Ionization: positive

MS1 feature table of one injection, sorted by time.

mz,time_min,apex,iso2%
144.987,13.77,3.9e1,-
540.442,13.77,3.7e1,-
435.380,13.77,3.7e1,-
512.412,13.78,6.0e1,-
451.404,13.78,5.6e1,-
790.594,13.78,6.3e1,-
562.530,13.78,5.9e1,-
410.377,13.79,1.0e2,-
186.984,13.79,9.9e1,-
452.424,13.79,8.2e1,-
520.488,13.79,5.4e1,-
534.504,13.79,5.3e1,-
532.484,13.79,5.2e1,-
572.445,13.79,5.0e1,-
524.518,13.79,4.8e1,-
153.961,13.79,4.5e1,-
498.407,13.79,4.5e1,-
518.469,13.80,5.6e1,-
536.528,13.80,5.4e1,-
659.520,13.80,4.9e1,-
410.368,13.81,1.0e2,-
366.324,13.81,4.5e1,-
195.998,13.81,3.7e1,-
584.493,13.81,3.6e1,-
110.021,13.82,7.0e1,-
165.992,13.82,5.3e1,-
529.434,13.82,4.2e1,-
421.353,13.82,3.9e1,-
154.975,13.83,7.0e1,-
115.970,13.83,4.5e1,-
463.416,13.83,3.9e1,-
702.538,13.83,1.1e2,-
746.560,13.83,9.2e1,-
449.390,13.83,4.7e1,-
472.396,13.83,3.6e1,-
398.381,13.84,5.2e1,-
608.608,13.84,4.2e1,-
196.002,13.84,3.9e1,-
550.537,13.85,6.3e1,-
552.548,13.85,5.4e1,-
530.470,13.85,4.7e1,-
746.564,13.86,9.6e1,-
566.565,13.86,4.8e1,-
335.282,13.86,4.0e1,-
492.451,13.87,5.2e1,-
396.356,13.88,7.0e1,-
556.458,13.88,5.3e1,-
542.451,13.88,5.1e1,-
446.377,13.88,4.2e1,-
464.423,13.89,8.8e1,-
512.420,13.89,6.9e1,-
488.424,13.89,4.6e1,-
580.582,13.89,4.5e1,-
380.335,13.89,4.4e1,-
791.595,13.89,4.1e1,-
366.327,13.89,3.8e1,-
453.428,13.89,3.6e1,-
145.963,13.90,3.7e1,-
432.366,13.91,4.0e1,-
380.338,13.91,4.0e1,-
538.531,13.92,6.5e1,-
550.536,13.92,6.3e1,-
512.413,13.92,5.6e1,-
592.586,13.92,5.1e1,-
486.409,13.92,4.3e1,-
391.286,13.92,3.8e1,-
482.425,13.93,1.3e2,-
422.380,13.93,1.1e2,-
702.531,13.93,1.0e2,-
466.443,13.93,7.0e1,-
534.495,13.93,7.0e1,-
141.989,13.93,6.0e1,-
606.593,13.93,5.4e1,-
578.560,13.94,7.7e1,-
475.406,13.94,4.1e1,-
414.411,13.94,3.9e1,-
510.504,13.94,5.6e1,-
747.563,13.94,4.5e1,-
149.029,13.94,3.7e1,-
522.503,13.95,6.8e1,-
584.487,13.95,5.1e1,-
527.438,13.95,4.6e1,-
614.488,13.96,1.5e2,-
790.588,13.96,7.3e1,-
548.520,13.96,6.1e1,-
420.362,13.96,4.8e1,-
153.963,13.96,4.0e1,-
542.447,13.97,6.1e1,-
468.452,13.97,4.9e1,-
716.559,13.97,3.8e1,-
434.386,13.98,7.2e1,-
592.577,13.98,6.4e1,-
425.393,13.98,6.0e1,-
574.527,13.98,5.5e1,-
446.379,13.98,5.2e1,-
523.504,13.98,3.7e1,-
137.970,13.98,3.7e1,-
182.970,13.99,1.6e2,-
528.429,13.99,9.0e1,-
484.389,13.99,8.6e1,-
478.445,13.99,6.9e1,-
562.533,13.99,6.5e1,-
703.538,13.99,5.8e1,-
437.401,13.99,5.4e1,-
512.422,13.99,5.2e1,-
420.368,13.99,4.5e1,-
448.398,13.99,9.4e1,-
536.517,13.99,8.0e1,-
474.408,13.99,6.8e1,-
411.375,13.99,4.6e1,-
421.353,13.99,4.3e1,-
526.539,13.99,3.6e1,-
467.433,14.00,4.6e1,-
141.001,14.01,7.3e1,-
371.109,14.01,5.5e1,-
516.458,14.01,4.5e1,-
485.399,14.01,3.9e1,-
186.987,14.02,7.7e1,-
445.122,14.02,6.9e1,-
532.487,14.02,6.7e1,-
437.394,14.02,5.7e1,-
502.444,14.02,5.6e1,-
512.524,14.02,3.8e1,-
467.447,14.02,3.6e1,-
614.493,14.03,1.7e2,-
452.424,14.03,1.3e2,-
223.995,14.03,1.1e2,-
451.409,14.03,6.8e1,-
659.517,14.03,6.5e1,-
141.963,14.03,6.5e1,-
463.407,14.03,5.7e1,-
407.339,14.03,4.7e1,-
630.590,14.03,4.3e1,-
422.379,14.04,8.8e1,-
496.487,14.04,6.0e1,-
618.599,14.04,4.8e1,-
335.283,14.04,4.5e1,-
379.315,14.04,3.7e1,-
702.538,14.05,1.2e2,-
427.405,14.05,6.8e1,-
154.976,14.05,6.2e1,-
571.469,14.05,6.2e1,-
560.523,14.05,5.4e1,-
149.961,14.05,4.4e1,-
444.367,14.05,3.9e1,-
622.635,14.05,3.6e1,-
434.380,14.05,7.5e1,-
524.515,14.05,7.0e1,-
494.471,14.05,6.9e1,-
446.385,14.05,4.6e1,-
441.432,14.05,4.1e1,-
463.130,14.05,3.7e1,-
564.553,14.06,7.6e1,-
562.530,14.06,7.1e1,-
560.516,14.06,6.7e1,-
747.559,14.06,4.8e1,-
549.526,14.06,4.2e1,-
476.429,14.07,1.0e2,-
506.473,14.07,7.7e1,-
396.354,14.07,7.1e1,-
483.431,14.07,5.2e1,-
512.417,14.07,5.0e1,-
512.516,14.07,4.2e1,-
554.556,14.07,4.0e1,-
195.999,14.07,3.6e1,-
658.512,14.08,1.5e2,-
520.489,14.08,8.3e1,-
451.417,14.08,8.2e1,-
584.495,14.08,6.3e1,-
440.362,14.08,6.0e1,-
540.456,14.08,5.4e1,-
540.554,14.08,4.5e1,-
447.375,14.08,3.9e1,-
380.330,14.08,3.8e1,-
477.425,14.09,5.2e1,-
482.426,14.10,1.4e2,-
527.448,14.10,5.4e1,-
411.378,14.10,5.1e1,-
398.382,14.10,4.6e1,-
410.375,14.10,1.0e2,-
494.468,14.10,7.1e1,-
556.461,14.10,6.5e1,-
594.593,14.10,6.3e1,-
604.575,14.10,6.2e1,-
558.503,14.10,5.2e1,-
412.397,14.11,8.8e1,-
588.553,14.11,5.9e1,-
461.401,14.11,4.7e1,-
400.398,14.11,4.6e1,-
284.923,14.11,4.1e1,-
142.997,14.11,3.8e1,-
524.510,14.12,8.1e1,-
477.434,14.12,7.1e1,-
437.397,14.12,6.4e1,-
518.470,14.12,5.9e1,-
394.354,14.12,5.3e1,-
531.474,14.12,4.1e1,-
507.478,14.12,3.6e1,-
424.392,14.13,1.5e2,-
474.408,14.13,7.7e1,-
